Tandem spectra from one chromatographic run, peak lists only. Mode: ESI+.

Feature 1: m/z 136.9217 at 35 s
56.9653:999 95.0603:28 81.0699:24 74.9756:23 109.0648:23 110.0348:21

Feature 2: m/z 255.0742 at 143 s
255.0742:999 237.1596:118 222.7797:34 219.0311:29 119.0148:28 117.9921:27

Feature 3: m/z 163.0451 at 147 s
105.0335:999 148.0215:389 163.0452:387 139.9823:59 116.9663:35 95.0492:22

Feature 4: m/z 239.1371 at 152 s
239.1379:999 221.1640:361 193.1337:87 114.0227:62 101.9310:53

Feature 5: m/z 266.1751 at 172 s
248.1647:999 230.1540:295 248.1281:165 220.1326:56 132.0809:39 249.1608:32 261.9422:22 193.9413:22

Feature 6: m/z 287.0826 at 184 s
240.0869:999 168.0419:342 287.0823:299 95.0341:240 127.0240:63

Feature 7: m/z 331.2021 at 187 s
217.0974:999 331.2013:530 295.1447:307 313.1548:290 72.0447:253 267.1491:250 215.1180:240 189.1021:231 272.2218:177 160.0756:152 313.1912:88 217.1183:58 199.0860:42 254.2119:39 130.0652:38 158.0601:33 168.1379:32 187.0872:32 326.8016:31 140.8627:27 158.1169:26 134.9732:26

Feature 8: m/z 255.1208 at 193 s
237.1964:999 255.1198:965 181.1333:162 153.1387:62 196.1681:51 86.0963:45 175.0865:39 152.1310:35 105.9647:35 217.9898:32 205.0221:32 168.1665:29 114.1287:27 84.0806:26

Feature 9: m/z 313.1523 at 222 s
313.1524:999 241.1984:103 255.2151:100 295.2408:85 81.0701:77 115.1232:76 154.1226:76 95.0854:64 295.2751:57 124.1121:57 195.1492:55 172.1331:53 93.0701:46 67.0546:37 223.1884:32 132.8543:30 135.1168:30 234.1215:29 107.0861:29 272.2208:28

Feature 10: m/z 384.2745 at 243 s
90.0550:999 277.2162:675 384.2715:545 295.2258:278 142.1594:275 240.1954:264 258.2069:228 95.0855:209 93.0700:204 126.1279:184 67.0546:184 69.0702:182 81.0702:168 107.0856:156 135.1169:153 125.0961:146 147.1170:142 121.1013:141 133.1013:126 97.1013:125 198.1493:123 127.1314:115

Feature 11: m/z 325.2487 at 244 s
325.2510:999 290.2114:745 308.2220:608 262.2165:220 307.2383:215 307.2083:141 194.1176:117 272.2010:112 192.1381:110 180.1382:95 237.1597:76 179.1542:74 220.1331:57 95.0856:32 81.0701:32 178.1226:30 206.1541:27 166.1222:26 244.2062:26 238.1432:25 93.0698:24 280.2270:23

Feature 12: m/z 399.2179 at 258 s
195.0991:999 336.2271:756 193.1199:683 265.1410:340 399.2176:339 235.1307:268 319.2242:190 236.1380:173 277.2135:169 279.1570:118 166.0965:101 207.1346:100 247.1304:90 335.2199:79 112.0758:73 221.1146:63 137.0940:62 255.2149:59 82.0026:57 181.0834:51 261.1468:48 209.1146:47

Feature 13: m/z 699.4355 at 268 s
369.1950:999 387.2053:162 229.0748:144 351.1845:90 333.1733:69 247.0857:54 269.1058:51

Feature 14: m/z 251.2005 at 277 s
95.0856:999 81.0701:953 251.1985:852 67.0546:724 219.0476:694 71.0858:662 99.0805:589 234.0709:557 109.1012:552 121.1012:483 93.0699:413 135.1168:372 107.0855:368 236.0504:325 123.1167:313 79.0543:259 233.1904:250 221.0266:244 149.1325:224 119.0856:211 83.0856:208 131.0857:206

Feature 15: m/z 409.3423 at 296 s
409.3452:999 391.3320:819 165.1385:200 221.2012:93 373.3217:53 113.0710:42 113.0347:31 166.1460:23

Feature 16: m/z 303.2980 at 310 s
303.2993:999 144.0445:232 105.0698:229 81.0701:227 57.0704:226 93.0700:179 95.0853:170 69.0702:168 67.0547:161 107.0858:156 91.0541:146 133.1007:140 79.0547:137 71.0859:136 131.0856:131 119.0856:129 109.1014:127 145.1015:108 121.1006:104 250.2521:91 72.0892:88 149.0957:85

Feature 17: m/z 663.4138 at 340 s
369.1950:999 351.1841:698 269.1060:595 285.1009:390 255.0905:261 267.0909:206 333.1732:151 229.0745:133 287.1178:128 251.0947:124 273.1014:108 247.0861:85 213.0799:84 387.2046:66 231.0906:51 243.0898:49 663.4155:38 225.0796:32 303.1112:30 392.2103:28 237.0799:27 199.0638:21

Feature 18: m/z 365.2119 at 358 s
302.2215:999 301.2136:227 86.9876:105 85.9798:68 263.1259:52 319.2240:31 245.1519:29 191.1040:27 317.2084:25 347.3050:25 195.0986:22

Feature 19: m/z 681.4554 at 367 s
281.1361:999 209.1151:315 353.2295:288 351.2149:215 251.1254:206 195.0989:161 234.1223:98 221.1147:42 335.2189:42 207.0998:37 355.1867:35 334.2102:34 293.2086:32 352.1830:28 179.1046:26 152.0817:22 82.9825:21

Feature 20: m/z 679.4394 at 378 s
281.1359:999 195.0989:883 279.1204:676 351.2152:384 221.1147:352 293.1373:331 250.1165:319 209.1146:312 353.2301:239 251.1253:194 234.1221:148 349.1992:144 679.4336:120 207.0981:104 335.2182:96 333.2041:89 279.0923:88 166.0972:73 263.1264:70 507.3230:70 334.2122:68 235.1305:68

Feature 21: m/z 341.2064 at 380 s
341.2064:999 323.1957:198 62.9821:181 95.0854:6 81.0700:6 241.1173:5

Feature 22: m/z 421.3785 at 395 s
139.1229:999 421.3788:566 146.9817:527 321.1439:363 221.0551:177 203.0445:90 141.0885:25 403.2988:25

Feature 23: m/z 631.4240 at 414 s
353.1998:999 335.1891:454 371.2105:199 631.4243:103 376.2167:34

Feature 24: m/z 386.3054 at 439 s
386.3031:999 322.3104:741 105.0369:233 122.0633:145 102.0914:20 87.0263:16

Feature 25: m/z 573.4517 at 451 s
81.0700:999 95.0855:913 67.0546:758 121.1012:736 93.0700:699 119.0855:628 109.1011:581 107.0855:551 69.0702:551 555.4410:527 277.2162:522 261.2217:510 79.0544:457 135.1166:447 147.1165:447 133.1012:432 97.1011:431 83.0858:408 131.0855:379 387.3250:353 145.1010:340 149.1327:339

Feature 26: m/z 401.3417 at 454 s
401.3450:999 105.0699:340 81.0701:292 119.0855:236 161.1324:227 95.0856:211 175.1481:201 67.0546:193 69.0702:172 147.1168:164 93.0700:147 133.1010:133 55.0547:125 109.1013:120 91.0543:117 131.0854:114 107.0857:104 83.0856:100 189.1641:92 121.1013:87 160.0756:85 135.1165:82

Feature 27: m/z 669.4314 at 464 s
269.1122:999 217.0812:992 357.2016:819 303.1177:739 273.1068:418 373.1969:317 669.4268:317 375.2126:308 341.2060:293 339.1891:225 229.0818:204 243.0972:188 355.1853:173 285.1069:170 483.3063:156 391.2076:141 257.1130:130 227.1010:120 62.9821:110 116.9924:91 77.9691:84 145.0230:82

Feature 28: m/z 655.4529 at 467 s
357.2012:999 343.2218:573 339.1906:392 655.4534:175 257.1127:116 217.0812:70 317.2090:55 359.2144:40 375.2150:32 81.0697:28 91.8709:25 341.2068:24 353.8042:24 358.7709:23 301.2123:22 198.0761:22 554.2777:22 510.3807:21 343.1836:21

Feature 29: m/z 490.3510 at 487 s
177.1250:999 122.0211:537 191.1402:253 176.1046:205 221.1146:182 150.0523:175 137.0447:159 82.0027:98 225.0961:97 449.3042:95 195.1358:89 192.1383:75 164.0682:73 152.0806:60 207.0984:52 193.1075:50 458.2304:48 207.1411:43 128.8614:40 107.8826:39 63.0743:37 80.0237:36

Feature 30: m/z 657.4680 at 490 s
357.2011:999 345.2373:399 339.1909:379 657.4673:249 317.2082:99 257.1136:90 608.1950:78 609.4449:75 466.1463:68 363.1780:66 58.9975:54

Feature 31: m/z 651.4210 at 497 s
355.1852:999 341.2059:683 339.1906:590 357.2018:481 217.0816:385 353.1706:149 337.1737:112 369.2248:90 273.1068:57 195.0987:56 255.0944:51 323.1978:51 333.2050:50 54.9864:41 54.0669:31

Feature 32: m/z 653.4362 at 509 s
341.2063:999 357.2013:389 355.1866:260 653.4359:248 217.0810:182 273.1075:160 343.2225:114 339.1893:75 257.1126:59 373.8092:40 614.7330:39 346.2424:37 410.2572:36 146.9797:33 56.9864:28 56.9541:27

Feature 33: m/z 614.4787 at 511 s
334.2350:999 316.2250:110 336.2229:108 335.2199:93 318.2109:46 573.4529:43 300.3557:33 317.2042:32 61.0535:24

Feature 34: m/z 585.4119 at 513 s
585.4108:999 317.2079:548 291.1927:425 357.2011:306 339.1921:212 298.6956:68 268.0314:67 99.0641:66 50.0235:52

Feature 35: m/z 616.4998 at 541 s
334.2372:999 335.2200:268 319.2239:241 320.2274:219 333.2032:182 336.2222:161 316.2249:140 334.2044:131 317.2093:78 360.8678:69 308.2410:54 147.0203:53 75.9046:47 67.9936:46 57.0201:42

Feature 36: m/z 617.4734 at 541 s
617.4752:999 319.2243:767 337.2346:150 321.2390:126 335.2205:108 334.2353:92 317.2072:57 347.2602:43 300.1724:39 343.0777:35 614.8788:32 117.9370:31 88.9974:30

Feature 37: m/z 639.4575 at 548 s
357.2018:999 339.1909:498 341.2074:208 217.0819:124 639.4552:89 327.2274:81 257.1123:77 317.2108:62 343.2247:40 127.0572:34 109.8788:34 79.8824:32

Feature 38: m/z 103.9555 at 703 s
62.9295:999 60.0812:27

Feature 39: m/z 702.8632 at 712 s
226.9516:999 158.9642:589 90.9766:454 362.9271:155 430.9179:60 294.9404:49 193.9061:36 107.1250:34 635.7447:34 152.8129:31 232.9799:31 56.9886:28 127.8833:28

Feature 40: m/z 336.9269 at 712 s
64.9778:999 200.9521:163 90.9766:24

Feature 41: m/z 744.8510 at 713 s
200.9521:999 64.9778:456 336.9276:282 404.9131:62 512.9074:45 261.9584:43 96.9679:41 419.7771:40

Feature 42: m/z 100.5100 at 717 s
59.9307:999 89.0020:312 98.0073:161 57.9353:157 72.9374:88 93.9559:73 59.0608:69 75.9456:68 90.9477:65 58.9431:45

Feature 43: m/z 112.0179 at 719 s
70.9421:999 89.0020:906 88.9524:632 98.0072:459 106.9629:167 88.0043:53

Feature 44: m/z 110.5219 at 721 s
87.0041:999 88.0042:213 77.9989:177 97.0095:75 96.0093:57 90.9476:45 72.9373:42 108.9582:28

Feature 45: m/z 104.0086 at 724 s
97.0076:999 62.9295:455 78.9972:133 99.0033:69 60.9869:49

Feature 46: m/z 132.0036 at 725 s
72.9374:999 90.9477:802 113.9637:756 122.0192:561 62.9295:328 99.0033:306 121.9661:294 88.0043:261 108.9583:248 90.9032:221 97.0092:164 89.0020:129 115.9640:49 98.0072:45 73.0288:39 108.9138:33 104.0085:25 103.9553:24 117.9593:24 100.0246:23 126.9245:21

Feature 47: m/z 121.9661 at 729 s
121.9661:999 97.0076:993 79.0180:831 62.9295:705 88.0232:423 56.9653:227 99.0033:185 70.0129:135 78.9973:114 80.9313:112 71.9406:100 104.0086:88 116.9661:72 98.9414:72 103.9555:69 120.0236:61 53.9396:58 88.9524:51 60.9869:50 70.9421:40 97.0284:26 116.9518:23

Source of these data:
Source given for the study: environmental samples
Acquired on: Q Exactive
Method: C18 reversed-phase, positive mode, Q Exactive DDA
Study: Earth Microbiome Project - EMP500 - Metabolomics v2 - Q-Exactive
